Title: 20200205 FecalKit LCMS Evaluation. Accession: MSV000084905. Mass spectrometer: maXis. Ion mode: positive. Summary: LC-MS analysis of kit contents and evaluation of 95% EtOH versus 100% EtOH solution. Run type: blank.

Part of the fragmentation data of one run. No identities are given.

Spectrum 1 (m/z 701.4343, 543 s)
mz | intensity
:-: | :-:
80.9159 | 125
141.0740 | 50
184.8689 | 54
193.0681 | 129
196.8536 | 50
209.0599 | 95
252.8648 | 50
253.0536 | 50
278.8088 | 54
291.0656 | 54
294.1282 | 51
319.1776 | 67
343.1785 | 92
344.2126 | 51
357.1433 | 56
369.1507 | 54
385.1920 | 71
388.1983 | 67
395.1301 | 56
396.8246 | 67
398.2293 | 58
415.1898 | 51
435.1928 | 56
455.2142 | 57
538.8647 | 53
564.6331 | 65
566.9076 | 54
581.0548 | 53
664.6622 | 78
665.8708 | 61
678.9291 | 60
685.4037 | 56
687.1808 | 57
699.2197 | 81
699.5644 | 78
701.4360 | 999

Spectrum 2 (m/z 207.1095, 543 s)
mz | intensity
:-: | :-:
80.9184 | 238
82.9149 | 68
120.0557 | 72
137.0384 | 93
148.0637 | 288
149.0366 | 55
160.0309 | 54
164.8938 | 50
165.0929 | 416
166.0734 | 214
167.0630 | 41
167.0775 | 43
178.1026 | 61
207.1071 | 999

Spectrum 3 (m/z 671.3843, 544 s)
mz | intensity
:-: | :-:
97.0396 | 108
123.0550 | 139
125.0709 | 156
133.9689 | 106
141.0665 | 114
165.9075 | 91
226.9350 | 98
233.0288 | 108
256.8023 | 98
271.1059 | 116
295.1390 | 98
321.1876 | 108
333.8317 | 141
339.1689 | 103
345.1271 | 101
345.1675 | 91
368.7925 | 116
378.1217 | 91
391.4004 | 129
411.1334 | 108
422.3667 | 119
441.2440 | 91
443.1450 | 129
457.3851 | 108
460.3773 | 121
470.9281 | 98
493.0437 | 98
513.4661 | 101
539.2751 | 134
541.2675 | 96
595.4807 | 93
630.3778 | 106
669.3785 | 290
669.4553 | 108
669.5138 | 141
671.3825 | 999

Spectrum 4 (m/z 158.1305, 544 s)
mz | intensity
:-: | :-:
84.0505 | 43
90.9493 | 163
95.0598 | 27
99.0523 | 57
102.0652 | 129
115.9529 | 24
129.0432 | 36
158.1326 | 999

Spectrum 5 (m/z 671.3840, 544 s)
mz | intensity
:-: | :-:
90.9377 | 38
93.0010 | 39
101.0591 | 40
121.0368 | 38
170.9483 | 39
184.8691 | 84
204.9119 | 38
250.0994 | 38
253.0899 | 70
269.1223 | 57
274.8210 | 39
281.0837 | 48
300.8051 | 49
311.1337 | 53
321.1349 | 42
322.2049 | 40
329.1349 | 41
337.1103 | 44
342.7597 | 63
376.2608 | 39
383.1703 | 59
393.1880 | 42
437.1985 | 49
444.2355 | 56
481.8601 | 44
505.0526 | 47
517.2771 | 56
612.7920 | 46
613.8060 | 47
630.3689 | 41
637.6530 | 44
667.7911 | 53
669.3945 | 47
669.4783 | 45
669.5263 | 93
671.3790 | 999

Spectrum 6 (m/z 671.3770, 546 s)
mz | intensity
:-: | :-:
95.0545 | 573
123.0531 | 573
138.0397 | 573
147.9686 | 632
163.0924 | 558
177.0001 | 646
181.0661 | 911
216.9111 | 984
236.1284 | 588
239.0737 | 823
255.0957 | 632
272.9608 | 632
280.2104 | 867
282.6984 | 691
291.1002 | 573
295.1114 | 588
307.0966 | 588
326.7759 | 778
332.2895 | 646
332.9192 | 691
365.1494 | 705
365.1850 | 603
411.2304 | 573
414.9378 | 778
425.2090 | 588
447.7351 | 661
514.0082 | 691
547.3644 | 632
601.5445 | 573
622.2716 | 970
668.3276 | 808
668.3663 | 808
669.1011 | 573
669.2964 | 955
669.3990 | 999
669.6691 | 735

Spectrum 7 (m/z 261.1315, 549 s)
mz | intensity
:-: | :-:
80.9160 | 440
90.9461 | 660
102.9912 | 999
123.0241 | 542
124.0599 | 694
125.0001 | 677
128.0338 | 440
145.0381 | 440
175.0162 | 576
205.0670 | 830
212.2134 | 457
220.1189 | 406
240.9811 | 356
243.8795 | 779
243.9460 | 288

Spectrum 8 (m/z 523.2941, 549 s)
mz | intensity
:-: | :-:
90.9388 | 219
123.0146 | 412
125.1071 | 200
138.0420 | 231
140.0115 | 312
145.0280 | 237
153.0338 | 243
155.0029 | 381
181.0620 | 368
206.8769 | 431
223.0830 | 262
233.0956 | 194
235.1172 | 325
239.0701 | 200
264.8874 | 200
268.9428 | 231
295.1045 | 200
297.1223 | 243
300.3444 | 206
313.0397 | 325
318.1267 | 200
343.1725 | 400
349.1165 | 293
353.9719 | 275
357.1456 | 231
368.1792 | 256
397.7841 | 243
401.1943 | 312
407.2717 | 200
449.2241 | 225
456.8076 | 243
466.2879 | 250
481.8359 | 306
521.2722 | 774
521.3851 | 431
523.2880 | 999

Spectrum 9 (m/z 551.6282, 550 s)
mz | intensity
:-: | :-:
80.9183 | 66
123.0136 | 36
164.9901 | 39
169.1068 | 34
197.0492 | 44
216.1537 | 46
237.0965 | 58
249.0954 | 43
250.9287 | 36
267.8311 | 42
278.1171 | 35
293.1153 | 36
294.8803 | 36
296.3189 | 40
297.1225 | 35
298.3381 | 358
299.3326 | 70
331.1273 | 37
342.7557 | 41
347.1713 | 40
362.1169 | 41
376.3609 | 46
384.0843 | 35
385.1726 | 58
397.1787 | 54
429.4190 | 39
436.8874 | 56
452.6671 | 51
476.2707 | 36
492.4673 | 35
530.3842 | 51
537.3441 | 35
549.2534 | 49
549.3119 | 48
549.6147 | 52
551.6330 | 999

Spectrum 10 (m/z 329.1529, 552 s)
mz | intensity
:-: | :-:
80.9133 | 117
95.0180 | 176
122.0062 | 57
123.0155 | 59
134.9711 | 90
136.0233 | 50
137.0332 | 194
158.9409 | 57
161.1118 | 86
162.8671 | 61
162.8922 | 57
163.0572 | 65
165.0723 | 63
181.0648 | 111
183.0432 | 119
194.0371 | 52
197.0580 | 181
215.2622 | 56
218.1476 | 61
231.0852 | 75
237.1027 | 84
239.0795 | 63
241.1127 | 65
247.1991 | 74
255.1071 | 162
263.1762 | 72
269.0797 | 63
271.0998 | 207
282.2580 | 52
289.1497 | 54
306.1431 | 49
311.1703 | 56
327.0822 | 74
327.1672 | 147
327.2375 | 117
329.1486 | 999

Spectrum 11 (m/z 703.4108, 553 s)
mz | intensity
:-: | :-:
87.9459 | 94
93.9558 | 96
123.0163 | 94
123.0898 | 104
135.0560 | 91
148.9130 | 136
150.0421 | 96
192.8828 | 94
253.1228 | 104
267.0993 | 138
292.1021 | 104
295.1486 | 96
309.1668 | 111
323.1729 | 101
351.2354 | 109
363.1635 | 123
371.1543 | 145
389.1923 | 121
394.8979 | 109
408.9813 | 96
440.1906 | 163
441.2086 | 116
465.2165 | 96
481.2590 | 111
483.2239 | 126
486.2294 | 96
523.9934 | 96
587.5657 | 96
607.3936 | 111
631.3116 | 163
669.0087 | 128
671.3867 | 999
672.3872 | 441
701.3464 | 128
701.4263 | 168
703.4102 | 755

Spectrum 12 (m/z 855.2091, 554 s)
mz | intensity
:-: | :-:
97.0391 | 37
159.0163 | 62
165.0637 | 41
166.1130 | 54
207.0150 | 96
218.0291 | 39
221.0100 | 39
235.1149 | 38
281.0356 | 58
282.0423 | 113
290.1634 | 38
297.0704 | 45
299.0611 | 61
344.1700 | 38
355.0570 | 52
357.0580 | 55
359.0199 | 55
371.0936 | 109
372.2129 | 39
373.0913 | 110
377.1001 | 36
419.0017 | 47
419.7113 | 37
430.0786 | 40
447.1085 | 69
474.8658 | 38
481.2021 | 42
517.1989 | 44
656.3887 | 48
686.5419 | 37
702.8531 | 38
770.9232 | 58
851.3450 | 55
851.5044 | 43
851.6694 | 38
855.2124 | 999

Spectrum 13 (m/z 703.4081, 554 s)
mz | intensity
:-: | :-:
80.9164 | 155
109.0522 | 138
138.8797 | 120
140.8964 | 90
144.9691 | 138
184.8703 | 95
191.0074 | 108
196.0792 | 93
209.0594 | 213
245.0654 | 98
289.2720 | 95
296.9792 | 143
321.0836 | 118
332.2041 | 98
341.2057 | 95
388.9565 | 108
391.1721 | 135
391.2442 | 105
401.2138 | 95
413.1687 | 183
496.2654 | 145
536.9404 | 110
599.2831 | 98
618.8844 | 100
628.5167 | 98
641.5121 | 140
645.3576 | 95
656.3550 | 145
671.3821 | 799
672.3853 | 408
672.4491 | 123
673.3877 | 155
701.3441 | 150
701.4361 | 175
701.5396 | 123
703.4134 | 999

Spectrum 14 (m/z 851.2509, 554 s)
mz | intensity
:-: | :-:
147.0457 | 203
167.0411 | 123
184.8698 | 170
195.0792 | 173
207.0146 | 215
217.1087 | 138
223.0474 | 458
266.9855 | 514
274.9245 | 138
281.0391 | 546
286.0075 | 129
289.1024 | 126
297.0746 | 250
299.0576 | 306
311.1347 | 200
341.0057 | 173
342.0050 | 141
355.0621 | 999
356.0574 | 297
359.0240 | 185
371.0919 | 799
372.0961 | 482
373.0868 | 150
384.9137 | 144
388.1450 | 141
415.0334 | 165
429.0812 | 256
445.1129 | 435
446.1112 | 212
471.2047 | 141
504.1128 | 132
594.1540 | 153
782.6335 | 144
816.1997 | 194
817.2468 | 129
849.6520 | 129

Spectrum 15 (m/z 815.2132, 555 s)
mz | intensity
:-: | :-:
123.0178 | 79
147.0426 | 175
149.0241 | 136
149.0417 | 79
178.9855 | 93
191.0501 | 79
221.0709 | 211
225.0223 | 81
239.0715 | 260
266.9822 | 171
267.1053 | 95
269.8493 | 91
281.0406 | 104
281.1190 | 93
285.1267 | 83
299.0519 | 323
309.2009 | 112
325.9084 | 87
355.0623 | 999
356.0593 | 323
357.0683 | 144
358.0679 | 128
359.0201 | 95
387.8493 | 81
400.9731 | 110
420.9994 | 99
431.0828 | 87
431.2491 | 97
502.4753 | 83
512.9958 | 100
753.6802 | 100
775.5381 | 97
811.6157 | 100
812.6359 | 116
813.5463 | 81
813.6267 | 81

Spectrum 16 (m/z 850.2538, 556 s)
mz | intensity
:-: | :-:
82.9177 | 183
90.9243 | 175
207.0175 | 455
223.0514 | 268
223.0741 | 187
224.0467 | 248
224.1234 | 179
266.9817 | 378
281.0450 | 329
284.9926 | 227
299.0545 | 451
312.8982 | 187
330.0141 | 179
355.0066 | 179
355.0607 | 999
357.0590 | 597
359.0175 | 244
363.0572 | 171
371.0924 | 621
372.0909 | 244
393.1866 | 183
417.1944 | 179
429.0857 | 171
431.0921 | 179
433.0756 | 264
441.0407 | 171
445.1177 | 666
447.1122 | 219
481.1079 | 276
567.2382 | 171
581.0349 | 195
684.8183 | 171
738.5845 | 171
815.2070 | 179
848.6530 | 207
850.2430 | 203

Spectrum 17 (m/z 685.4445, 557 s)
mz | intensity
:-: | :-:
153.0730 | 123
181.0687 | 180
184.8639 | 103
208.0881 | 166
209.0569 | 103
216.9082 | 106
218.9027 | 163
220.0159 | 112
232.9778 | 100
238.0427 | 106
258.8672 | 115
290.8381 | 117
295.1012 | 198
298.0616 | 112
321.2225 | 100
345.1405 | 152
382.1724 | 109
389.8497 | 120
395.1657 | 103
403.1998 | 140
411.2177 | 166
414.1903 | 109
425.2434 | 112
441.2046 | 112
445.0784 | 115
446.8385 | 109
476.3487 | 103
484.9848 | 166
517.9597 | 112
596.4687 | 115
611.3259 | 117
614.3104 | 146
671.5926 | 103
682.3301 | 137
683.3287 | 129
685.4362 | 999

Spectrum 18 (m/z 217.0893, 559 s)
mz | intensity
:-: | :-:
80.9175 | 155
90.9479 | 255
135.9038 | 58
158.9376 | 38
217.0897 | 999

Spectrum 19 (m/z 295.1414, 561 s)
mz | intensity
:-: | :-:
80.9214 | 78
82.9174 | 114
85.0713 | 120
107.0216 | 111
115.9417 | 102
123.0157 | 396
123.0887 | 99
124.0202 | 93
137.0343 | 75
158.9421 | 108
165.1491 | 144
170.9514 | 156
177.0688 | 105
179.0865 | 93
180.0507 | 108
181.0601 | 54
193.0599 | 87
195.0822 | 186
207.0813 | 81
223.0800 | 213
223.1080 | 102
229.1592 | 186
232.9866 | 87
235.0879 | 87
235.1101 | 111
237.1010 | 339
248.1124 | 102
255.1180 | 102
261.2124 | 66
267.0792 | 105
293.1234 | 219
293.1609 | 336
293.1949 | 114
293.2242 | 51
295.1423 | 999

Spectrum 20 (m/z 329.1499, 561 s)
mz | intensity
:-: | :-:
88.0430 | 78
93.0427 | 95
95.0185 | 166
122.0439 | 68
123.0182 | 188
137.0353 | 205
140.8789 | 63
141.0684 | 107
149.1116 | 73
158.9448 | 117
162.9789 | 112
169.0663 | 102
170.1107 | 139
172.9958 | 93
174.9762 | 85
181.0639 | 100
191.0110 | 97
197.0568 | 61
215.0311 | 95
216.1026 | 61
223.0796 | 80
225.0561 | 63
229.0643 | 80
237.0872 | 83
267.1504 | 105
269.0873 | 76
269.9778 | 71
270.9611 | 112
270.9969 | 93
271.1004 | 139
289.1342 | 71
327.1265 | 197
327.1662 | 288
327.2046 | 66
327.3333 | 68
329.1474 | 999

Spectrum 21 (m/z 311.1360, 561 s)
mz | intensity
:-: | :-:
80.9168 | 214
82.9161 | 385
85.0712 | 113
100.0494 | 75
121.0337 | 93
123.0158 | 136
137.0327 | 194
139.0095 | 93
153.0714 | 107
154.0703 | 98
155.0849 | 84
163.0522 | 87
163.1283 | 119
169.0316 | 96
172.9591 | 107
179.0584 | 237
181.0665 | 374
194.0732 | 96
195.0973 | 81
196.0859 | 75
207.1565 | 107
208.1837 | 104
209.1014 | 122
217.0656 | 93
235.1150 | 87
242.9209 | 64
249.1050 | 81
250.0956 | 93
251.1085 | 255
253.0862 | 203
269.0148 | 98
275.0154 | 101
283.1426 | 84
293.2617 | 87
309.1437 | 368
311.1365 | 999

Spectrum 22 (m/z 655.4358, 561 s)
mz | intensity
:-: | :-:
80.9165 | 172
82.9127 | 198
125.0691 | 112
125.1120 | 121
136.9843 | 106
149.0662 | 106
197.0605 | 184
198.8410 | 141
226.9384 | 121
251.1031 | 112
257.0970 | 126
259.0754 | 118
266.1096 | 138
270.9574 | 121
279.0595 | 121
284.2888 | 123
297.0958 | 129
297.1189 | 261
309.1509 | 118
359.1472 | 175
369.1687 | 123
371.1458 | 166
373.0764 | 129
377.2126 | 118
385.0651 | 115
385.1506 | 155
411.2055 | 135
412.9158 | 118
443.8685 | 112
445.2670 | 480
460.1305 | 118
460.2915 | 178
539.2053 | 112
618.9861 | 135
652.4518 | 155
655.4327 | 999

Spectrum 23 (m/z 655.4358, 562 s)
mz | intensity
:-: | :-:
80.9180 | 34
118.9462 | 49
123.0172 | 59
124.0231 | 44
124.0575 | 45
126.9518 | 39
153.0026 | 38
207.0880 | 41
225.8658 | 41
245.9775 | 39
265.1457 | 39
283.1089 | 71
309.1562 | 39
311.1331 | 48
326.0973 | 36
329.1143 | 37
334.2061 | 40
338.1804 | 34
349.0645 | 36
353.1443 | 37
370.1454 | 34
413.2891 | 35
445.2636 | 245
446.2646 | 47
460.2892 | 430
461.2945 | 143
462.3044 | 39
482.2329 | 57
485.2289 | 38
541.2339 | 39
569.9924 | 44
652.3184 | 41
652.4177 | 55
653.3383 | 94
653.5518 | 38
655.4343 | 999

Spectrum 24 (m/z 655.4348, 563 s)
mz | intensity
:-: | :-:
90.9464 | 31
227.9429 | 27
237.1022 | 20
250.1672 | 23
267.1103 | 31
273.1233 | 22
279.1444 | 28
291.1643 | 22
297.1619 | 21
298.1303 | 22
309.1265 | 21
339.1772 | 20
361.0893 | 27
366.2019 | 24
406.1879 | 22
417.2359 | 60
443.2864 | 76
445.2668 | 400
446.2688 | 114
447.2758 | 43
451.2483 | 24
460.2927 | 201
461.2924 | 113
489.2180 | 20
525.5436 | 22
542.0560 | 20
543.4597 | 20
559.2856 | 23
573.0398 | 25
608.4270 | 20
613.1458 | 20
652.2726 | 21
652.6860 | 24
653.3235 | 30
653.4143 | 39
655.4352 | 999

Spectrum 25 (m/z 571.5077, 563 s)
mz | intensity
:-: | :-:
80.9169 | 181
82.9123 | 150
99.0490 | 96
121.0754 | 99
123.0142 | 107
124.9973 | 140
165.0694 | 131
166.9625 | 101
169.0599 | 115
184.8678 | 118
193.1760 | 99
208.8836 | 140
209.0609 | 99
210.0599 | 129
221.0987 | 99
279.1517 | 115
281.1201 | 156
287.1447 | 96
297.1139 | 107
298.1329 | 107
309.1125 | 115
311.1322 | 126
312.1412 | 137
343.1535 | 96
365.2701 | 96
378.9461 | 101
379.3216 | 101
425.1660 | 107
441.2461 | 115
488.4178 | 107
525.7845 | 107
568.2905 | 118
568.5647 | 183
569.2529 | 309
569.3152 | 164
571.5024 | 999

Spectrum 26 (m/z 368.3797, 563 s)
mz | intensity
:-: | :-:
80.9159 | 95
123.0156 | 146
123.0580 | 48
124.9999 | 87
137.0340 | 78
149.0223 | 46
164.0573 | 56
164.9881 | 55
166.1454 | 49
167.8474 | 43
178.0739 | 59
179.0469 | 94
181.0619 | 81
183.0408 | 57
197.0633 | 46
223.0804 | 99
232.9032 | 46
237.0924 | 70
242.8260 | 49
256.2370 | 43
277.1714 | 62
279.1405 | 51
284.1085 | 49
295.1341 | 52
302.9292 | 48
307.1486 | 94
309.2473 | 53
311.1391 | 60
313.1075 | 43
324.3100 | 47
332.3338 | 51
337.1257 | 53
360.9959 | 62
366.1208 | 43
366.1882 | 49
368.3782 | 999

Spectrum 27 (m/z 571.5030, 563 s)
mz | intensity
:-: | :-:
80.9160 | 354
81.0371 | 147
83.0577 | 115
107.9407 | 128
119.9903 | 144
124.0626 | 213
125.1608 | 151
150.0800 | 115
193.0963 | 128
197.9561 | 121
211.0170 | 115
215.1092 | 197
233.0223 | 167
250.9481 | 121
251.0707 | 160
255.1039 | 157
267.0983 | 118
281.0499 | 144
287.1793 | 131
293.1122 | 121
299.1576 | 193
329.1530 | 308
348.9602 | 128
353.1293 | 118
356.9097 | 128
357.9121 | 121
386.9994 | 141
467.3230 | 118
496.2808 | 121
519.1349 | 128
526.9915 | 144
569.2551 | 210
569.3268 | 291
569.4838 | 387
569.5765 | 144
571.5026 | 999

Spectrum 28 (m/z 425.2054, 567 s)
mz | intensity
:-: | :-:
82.9151 | 110
90.9445 | 418
99.0159 | 139
123.0142 | 325
123.0934 | 119
124.0623 | 105
134.0471 | 128
137.0338 | 116
164.0566 | 107
181.0632 | 209
184.8692 | 189
191.0863 | 102
192.8741 | 105
193.0709 | 139
206.1764 | 113
223.0767 | 128
249.0581 | 105
250.1667 | 125
253.1223 | 107
258.1294 | 99
265.1351 | 110
277.1608 | 102
295.1374 | 148
297.1552 | 99
336.2120 | 99
341.9793 | 125
356.9141 | 102
363.1806 | 145
363.2479 | 125
369.3111 | 99
386.2563 | 105
391.1129 | 122
423.1554 | 180
423.1950 | 526
423.2405 | 497
425.2057 | 999

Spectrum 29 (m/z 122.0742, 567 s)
mz | intensity
:-: | :-:
79.0211 | 5
122.0709 | 999

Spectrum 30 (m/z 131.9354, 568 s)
mz | intensity
:-: | :-:
78.9659 | 70
79.0130 | 86
103.9300 | 173
121.9406 | 999
131.9368 | 824

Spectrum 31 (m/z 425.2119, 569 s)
mz | intensity
:-: | :-:
80.9167 | 80
82.9150 | 134
90.9473 | 111
98.0279 | 70
107.9369 | 68
122.9117 | 83
123.0137 | 182
124.0262 | 68
124.9980 | 68
125.0828 | 73
136.9299 | 82
137.0264 | 68
177.0701 | 116
178.0446 | 76
181.0632 | 221
190.8784 | 68
200.8400 | 111
231.0767 | 71
237.1001 | 141
250.1008 | 68
256.8036 | 68
268.1146 | 75
269.1639 | 66
295.1413 | 250
303.1947 | 70
304.9765 | 68
307.1387 | 111
349.1873 | 75
351.1272 | 70
369.1589 | 87
422.2853 | 82
423.1553 | 198
423.1893 | 426
423.2273 | 314
423.4328 | 73
425.2073 | 999

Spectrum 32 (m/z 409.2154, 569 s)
mz | intensity
:-: | :-:
80.9187 | 176
87.0264 | 88
95.0566 | 98
107.9405 | 83
119.0592 | 86
123.0121 | 83
149.0704 | 100
154.0359 | 83
171.0864 | 105
175.0158 | 93
181.0383 | 86
191.0432 | 93
203.1275 | 110
209.0610 | 98
211.0786 | 95
231.0849 | 100
246.0025 | 95
253.1252 | 131
267.1083 | 176
282.0436 | 83
291.1469 | 95
295.1300 | 217
301.1700 | 105
323.0539 | 86
323.1665 | 148
323.2330 | 93
333.1640 | 122
351.1791 | 179
353.1635 | 172
361.2192 | 95
389.2522 | 83
407.1970 | 367
407.2383 | 320
407.2813 | 141
407.3434 | 141
409.2136 | 999

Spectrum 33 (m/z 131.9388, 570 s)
mz | intensity
:-: | :-:
103.9268 | 102
121.9412 | 999
131.9371 | 525

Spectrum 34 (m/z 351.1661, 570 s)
mz | intensity
:-: | :-:
90.9447 | 55
123.0172 | 175
126.0020 | 59
137.0338 | 99
155.0761 | 79
167.0508 | 60
181.0226 | 65
181.0652 | 153
184.8818 | 74
191.0899 | 60
195.0818 | 71
197.0580 | 71
205.0666 | 82
221.0940 | 60
223.0862 | 87
226.9404 | 59
227.0097 | 69
230.1258 | 104
233.0228 | 57
246.2218 | 57
247.0746 | 101
247.1566 | 59
251.1053 | 62
263.1149 | 64
265.0913 | 60
279.1431 | 57
291.1029 | 60
291.2014 | 55
293.1253 | 181
307.1304 | 57
307.1668 | 55
330.9501 | 76
343.9503 | 67
349.1835 | 322
349.2235 | 136
351.1684 | 999

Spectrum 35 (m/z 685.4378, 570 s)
mz | intensity
:-: | :-:
132.9638 | 67
145.0002 | 60
166.0684 | 95
191.0103 | 98
191.0561 | 64
194.0720 | 85
220.1317 | 78
226.0439 | 59
269.0867 | 59
277.1296 | 86
279.1114 | 67
280.1158 | 60
290.9602 | 59
296.0916 | 59
301.1246 | 73
318.9318 | 60
324.8673 | 60
329.1497 | 134
330.9148 | 65
345.1455 | 98
353.1518 | 60
387.3116 | 68
429.0766 | 67
444.1201 | 60
451.3166 | 72
457.1994 | 64
480.9964 | 65
520.2538 | 91
523.1630 | 62
543.2923 | 65
563.1871 | 64
569.9280 | 60
614.9215 | 60
621.5613 | 64
683.3354 | 124
685.4355 | 999

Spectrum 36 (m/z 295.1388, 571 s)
mz | intensity
:-: | :-:
80.9178 | 93
82.9144 | 86
90.9468 | 55
129.0210 | 59
137.0343 | 121
153.0688 | 57
158.9395 | 55
162.9783 | 57
166.0426 | 52
179.0491 | 60
179.0896 | 48
183.0481 | 133
189.0321 | 55
199.9692 | 54
219.0770 | 50
221.0952 | 62
226.9402 | 123
233.0613 | 55
233.9730 | 80
234.1174 | 55
234.1372 | 52
235.1142 | 232
235.2283 | 64
236.1246 | 159
237.0930 | 199
238.0667 | 52
249.0933 | 71
254.2700 | 48
256.9896 | 57
259.0438 | 60
277.1624 | 59
286.0019 | 48
293.1222 | 150
293.1627 | 130
293.1978 | 118
295.1389 | 999

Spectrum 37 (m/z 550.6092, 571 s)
mz | intensity
:-: | :-:
77.0103 | 124
80.9167 | 293
87.9453 | 89
119.0605 | 100
121.0842 | 120
123.0200 | 109
137.0313 | 91
163.0508 | 155
197.0613 | 91
223.0472 | 109
226.0928 | 98
239.0717 | 215
261.0317 | 113
267.1060 | 129
281.1339 | 129
289.1257 | 142
295.1375 | 153
298.3354 | 999
299.3348 | 318
307.1386 | 129
319.1071 | 107
341.1529 | 89
389.7705 | 89
466.9818 | 91
468.9712 | 111
487.4090 | 144
489.3325 | 104
491.2267 | 144
505.1970 | 93
513.2263 | 96
534.4319 | 100
547.4199 | 153
548.3398 | 111
548.3900 | 131
548.4698 | 153
548.6099 | 191

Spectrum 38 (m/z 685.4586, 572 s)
mz | intensity
:-: | :-:
104.9606 | 251
123.0176 | 999
131.0222 | 284
176.9929 | 226
179.0524 | 303
182.0721 | 264
184.8625 | 219
192.0114 | 239
195.0771 | 412
198.8475 | 219
221.0651 | 258
227.0647 | 309
231.0430 | 368
251.0482 | 284
253.1671 | 277
255.1034 | 297
256.8064 | 239
261.1025 | 406
273.0574 | 297
309.1902 | 251
312.0046 | 303
318.9305 | 226
330.1668 | 245
341.1466 | 297
368.9226 | 251
387.1994 | 529
414.9495 | 264
429.1788 | 232
487.2629 | 232
495.2511 | 342
515.1588 | 232
602.9815 | 309
644.9005 | 232
683.2337 | 226
683.3252 | 606
683.5552 | 626

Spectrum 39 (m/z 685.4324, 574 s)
mz | intensity
:-: | :-:
80.9160 | 166
123.0155 | 68
158.9483 | 85
163.0152 | 95
181.0688 | 87
209.0626 | 72
227.0089 | 73
253.0947 | 126
255.8770 | 77
286.0993 | 70
296.1563 | 70
309.1404 | 66
320.1546 | 66
328.1237 | 73
333.1537 | 73
340.1740 | 81
353.2214 | 68
357.1449 | 85
364.2440 | 79
369.1700 | 89
377.0959 | 70
395.1890 | 81
401.2223 | 97
402.2626 | 133
415.1908 | 75
425.2062 | 87
441.1972 | 85
489.4219 | 79
573.2831 | 73
625.3128 | 81
629.5487 | 143
682.9070 | 133
683.3499 | 222
683.4148 | 124
683.5522 | 110
685.4391 | 999

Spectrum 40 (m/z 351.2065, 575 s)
mz | intensity
:-: | :-:
80.9168 | 279
109.9416 | 201
111.0891 | 211
123.0201 | 401
124.9943 | 245
151.0893 | 166
156.9586 | 162
177.1020 | 215
179.0850 | 162
181.0633 | 259
196.9663 | 191
206.9483 | 211
209.0591 | 294
216.9069 | 514
221.0997 | 274
223.0800 | 495
228.0038 | 274
237.0918 | 250
263.1157 | 504
271.0821 | 191
281.0878 | 196
283.1008 | 318
289.1312 | 269
291.1519 | 269
292.0770 | 215
292.1480 | 269
293.1272 | 352
294.1300 | 245
295.1210 | 181
295.1352 | 220
295.1688 | 166
329.1211 | 186
348.9807 | 225
349.0800 | 323
349.1543 | 999
349.1875 | 602
